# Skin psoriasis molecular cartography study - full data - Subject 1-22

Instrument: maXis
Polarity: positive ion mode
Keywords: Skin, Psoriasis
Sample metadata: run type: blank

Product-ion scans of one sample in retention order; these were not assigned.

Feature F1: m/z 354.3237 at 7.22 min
95.0141	5
99.0641	4
101.0398	3
111.1200	3
113.0774	7
117.0762	5
121.0729	2
131.0885	11
135.0826	3
147.0824	2
149.0980	4
159.1229	3
274.2302	2
295.2838	5
313.2929	15
314.3023	5
315.2909	3
331.3039	100
332.3086	26
333.2955	4
349.3161	9
354.3189	87

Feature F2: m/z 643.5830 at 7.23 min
118.0979	5
121.0168	9
123.9962	5
139.0085	10
153.0036	15
167.0935	6
171.0109	38
172.9752	4
174.0151	5
197.1146	3
298.7902	2
327.2497	7
345.1786	6
373.2736	3
391.3086	45
391.9059	2
392.3224	5
393.3025	4
403.3250	2
407.3120	5
445.2862	5
497.2990	6
498.2703	5
546.4594	4
640.5339	4
641.1740	5
641.4272	3
641.5528	6
643.5871	100

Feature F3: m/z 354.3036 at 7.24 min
95.0176	4
99.0627	3
117.0728	6
131.0896	7
145.1039	3
147.0834	6
295.2804	2
313.2950	19
314.2993	5
331.3039	100
332.3070	19
333.3011	3
349.3152	6
350.3210	3

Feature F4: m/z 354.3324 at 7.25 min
95.0128	3
99.0621	4
113.0766	5
117.0716	6
121.0698	3
131.0864	4
147.0803	3
295.2852	3
313.2921	12
314.2953	5
331.3019	100
332.3069	24
333.3085	3
349.3195	5
350.3226	2

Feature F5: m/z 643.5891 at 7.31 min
121.0171	5
126.0289	6
137.0079	9
153.0097	14
155.0215	15
168.0341	4
171.0152	25
172.9893	5
174.0156	3
175.0048	3
175.1388	5
183.1371	5
207.0895	5
238.1137	4
243.1242	4
263.1634	6
268.2191	4
280.8394	5
297.1299	3
307.2079	4
313.2157	4
371.2804	3
389.2914	3
391.3186	34
393.3076	10
407.3022	3
413.2049	4
413.2704	5
450.0856	4
495.1288	6
496.9626	4
509.2341	3
517.2997	6
525.2166	4
633.0911	5
643.5853	100

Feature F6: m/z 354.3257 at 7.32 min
95.0154	3
99.0622	3
101.0417	2
113.0784	5
121.0694	3
131.0891	9
132.0941	2
135.0828	2
147.0830	4
251.2668	2
313.2905	21
314.2965	6
329.2832	4
331.3027	100
332.3055	20
333.3071	5
349.3124	12
350.3212	3

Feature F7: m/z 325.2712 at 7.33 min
127.0884	20
150.0622	16
169.1054	20
180.1654	24
217.1918	17
225.0113	15
280.1078	17
281.1528	20
285.2638	19
286.2661	29
290.9931	25
303.2712	21
322.9868	14
325.2728	100

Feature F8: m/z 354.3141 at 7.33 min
75.0299	2
95.0190	6
97.1019	3
99.0628	6
101.0402	3
113.0780	4
117.0738	5
129.0704	2
131.0897	8
147.0836	3
149.0895	2
251.2710	2
285.2678	2
313.2924	19
314.2955	9
331.3025	100
332.3051	24
333.3024	5
349.3156	8
354.3181	100

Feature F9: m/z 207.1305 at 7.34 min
109.0630	51
124.0828	32
148.0913	40
165.1160	100
166.1003	37
166.1116	54
167.1062	41

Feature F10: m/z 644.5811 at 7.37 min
118.9977	8
121.0112	11
137.0094	17
139.0029	14
141.0965	10
153.0000	23
154.0166	13
171.0118	50
172.0157	9
197.1224	10
207.0884	9
233.1773	7
254.8903	6
280.9582	4
295.1435	9
315.1394	10
341.2289	9
350.2681	7
373.1200	8
373.2878	11
375.2953	8
389.3002	13
390.2908	9
390.9120	5
391.3088	100
392.3087	9
393.3198	6
407.3006	7
408.2895	4
452.9617	7
463.3508	6
517.0103	7
581.5265	9
638.1653	6
641.3480	6
644.5870	79

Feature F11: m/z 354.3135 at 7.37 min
93.0356	3
95.0149	3
99.0618	4
111.1163	2
117.0759	3
127.0965	2
131.0881	6
135.0880	2
145.1032	3
147.0832	3
251.2724	2
313.2896	21
314.2939	5
331.3025	95
332.3046	22
333.3054	4
349.3148	7
354.3178	100

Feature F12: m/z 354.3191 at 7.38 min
95.0159	3
99.0633	5
117.0751	7
131.0877	3
147.0813	4
313.2905	18
314.2931	4
331.3023	100
332.3061	20
333.3022	6
349.3173	8
354.3185	87

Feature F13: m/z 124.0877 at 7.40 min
84.0547	2
124.0867	100

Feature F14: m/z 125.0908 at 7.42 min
84.9409	12
125.0887	100

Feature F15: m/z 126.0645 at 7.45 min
125.0292	31
125.0792	78
125.1072	41
126.0341	23
126.0674	100
126.1460	10

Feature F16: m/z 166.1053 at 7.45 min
82.0258	13
83.0619	3
124.0868	32
126.0716	9
149.0690	9
166.1013	100

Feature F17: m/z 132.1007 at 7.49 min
86.0965	25
132.1024	100

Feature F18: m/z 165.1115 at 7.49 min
124.0515	44
124.0886	60
136.0918	31
147.0545	24
165.1117	100

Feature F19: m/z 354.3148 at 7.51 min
95.0163	7
97.0478	2
99.0627	4
117.0726	3
121.0622	2
131.0870	6
147.0821	5
295.2786	3
313.2938	19
314.2935	3
331.3029	100
332.3065	20
333.3013	5
349.3103	8
354.3182	86

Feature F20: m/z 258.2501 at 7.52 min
107.0839	7
117.0887	19
125.1063	25
196.1767	18
231.1432	14
241.1071	16
258.2480	100

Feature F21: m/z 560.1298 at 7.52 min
80.9472	15
117.0893	21
213.1108	10
224.0672	8
225.0624	34
227.0370	14
286.0304	14
286.9761	10
288.0137	13
301.0602	17
302.0760	11
306.0713	12
337.2870	7
339.1404	14
357.0725	16
358.0679	13
371.2095	8
372.0988	11
374.1045	29
376.0905	5
377.0667	9
431.0847	12
451.3724	10
503.4407	14
557.4249	9
557.6735	4
560.1353	100

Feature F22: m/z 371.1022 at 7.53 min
91.0594	32
131.0672	13
149.0471	18
165.0948	22
167.0524	23
193.1613	32
207.2041	12
225.0406	15
228.9883	19
233.0269	5
250.9748	20
265.0225	25
266.9900	22
267.0050	20
268.9705	28
285.0108	100
299.0599	19
304.0219	15
307.1331	22
355.0706	99
356.0819	41
369.3786	31

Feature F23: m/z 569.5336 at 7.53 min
77.0128	3
99.0623	4
99.1190	4
115.0723	3
133.0845	1
163.1185	3
207.2132	4
237.2271	2
240.9247	2
243.2144	2
284.1827	3
299.2473	3
313.2944	3
314.3087	2
317.2467	4
318.2520	1
331.3019	2
332.3152	2
335.2555	3
415.1861	2
551.4598	3
551.5183	2
552.1524	3
553.3914	1
567.5150	2
569.5322	100

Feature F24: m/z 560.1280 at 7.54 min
101.0580	15
105.0314	12
188.9438	27
207.0364	11
223.0931	7
237.0672	12
285.0059	5
299.0644	13
301.0677	13
309.1484	16
313.2717	8
330.2487	7
347.1743	10
353.1532	10
356.0744	13
357.0782	14
357.9991	11
358.0667	8
363.2622	13
371.1005	17
373.0986	14
374.1046	13
375.0981	13
415.2951	17
503.4174	10
523.1243	8
560.1349	100

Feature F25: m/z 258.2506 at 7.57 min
103.0739	100
107.0860	68
111.1166	81
177.1672	67
195.9447	69
219.2153	75
241.0794	67
256.7270	48
258.2498	40

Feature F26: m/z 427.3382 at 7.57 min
99.0647	27
100.0746	14
253.0995	16
255.0816	16
299.1713	20
324.3286	49
325.3233	15
367.3113	12
391.1049	25
393.2603	13
398.2059	10
408.3389	15
409.1075	9
411.0100	16
425.2038	15
425.3234	25
427.3331	100

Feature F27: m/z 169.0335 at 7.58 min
110.0041	30
123.0799	26
124.1176	32
138.0976	34
151.0114	100
152.0116	33

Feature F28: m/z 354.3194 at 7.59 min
101.0414	3
113.0780	4
117.0732	5
125.1299	2
127.0946	2
149.0969	3
285.2581	3
295.2814	3
313.2926	25
314.2914	3
331.3013	100
332.3062	26
333.2970	3
349.3118	5
354.3177	84

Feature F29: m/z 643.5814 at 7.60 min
99.0805	9
110.0201	10
121.0149	22
137.0070	21
139.0206	12
152.9992	21
154.0025	5
154.9978	14
155.0193	10
168.0429	11
171.0162	100
179.0514	12
197.0795	13
232.1597	14
233.1702	8
251.1884	10
281.1039	14
291.2098	22
309.1254	16
343.1832	16
373.3015	17
383.2468	9
387.1927	14
391.3034	86
392.3112	53
393.2566	5
393.3004	13
405.2714	10
407.2846	16
409.3141	9
419.4026	4
433.3400	7
464.8543	9
519.0065	10
597.4837	10
641.3346	9

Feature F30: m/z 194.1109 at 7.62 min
126.0256	25
134.0483	71
149.0756	54
177.0775	100

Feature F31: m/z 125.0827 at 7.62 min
98.0770	11
125.0793	100

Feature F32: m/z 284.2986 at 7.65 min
165.1266	16
227.2027	16
247.2471	15
265.2552	14
267.1894	12
282.2169	15
284.2974	100

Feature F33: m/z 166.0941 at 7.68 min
124.0855	25
125.0922	8
125.9090	2
148.0900	8
151.0074	5
162.0126	6
166.0973	100

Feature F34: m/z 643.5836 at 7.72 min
105.9860	9
117.0896	8
121.0192	11
132.0494	4
137.0124	18
139.0318	5
153.0058	9
155.0180	5
157.0069	5
171.0145	57
172.0126	8
175.1303	6
176.1350	5
198.0659	5
233.1842	6
268.2162	5
284.1342	5
284.2935	7
291.2212	6
373.2950	16
381.2857	4
389.3109	5
390.2945	7
391.3024	53
391.3950	5
392.3040	34
393.2992	12
408.2940	5
425.2950	7
429.2380	7
441.3983	7
464.2249	9
540.3074	7
544.3468	4
624.4650	4
643.5897	100

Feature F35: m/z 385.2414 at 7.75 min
147.0666	66
151.0730	97
165.0459	77
193.1195	27
195.0987	56
201.1278	77
223.0885	67
242.1356	79
291.2137	77
314.1274	60
338.3414	73
344.3295	41
369.2936	48
383.2772	49
383.3035	100

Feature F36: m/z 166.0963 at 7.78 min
124.0864	36
166.0989	100

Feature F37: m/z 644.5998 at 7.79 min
117.0898	3
118.0973	7
121.0142	6
137.0062	16
139.0038	4
153.0029	12
154.0004	4
155.0178	13
168.0369	11
171.0130	75
172.0096	8
172.9900	4
173.0125	13
174.0173	3
174.1180	5
175.1343	7
197.0845	4
215.1217	3
233.1858	5
263.1825	4
271.1111	11
313.1984	5
329.1925	4
338.1377	5
365.2452	5
391.3073	47
392.3075	20
393.2991	4
394.3176	8
396.1590	4
397.2710	4
407.0998	5
438.7720	3
585.3884	3
598.4655	4
644.5908	100

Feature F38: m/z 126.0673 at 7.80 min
124.4444	3
126.0667	100

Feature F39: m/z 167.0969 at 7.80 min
124.0880	100
150.0621	34
151.0102	71

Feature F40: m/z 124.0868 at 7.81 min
107.0624	1
124.0864	100
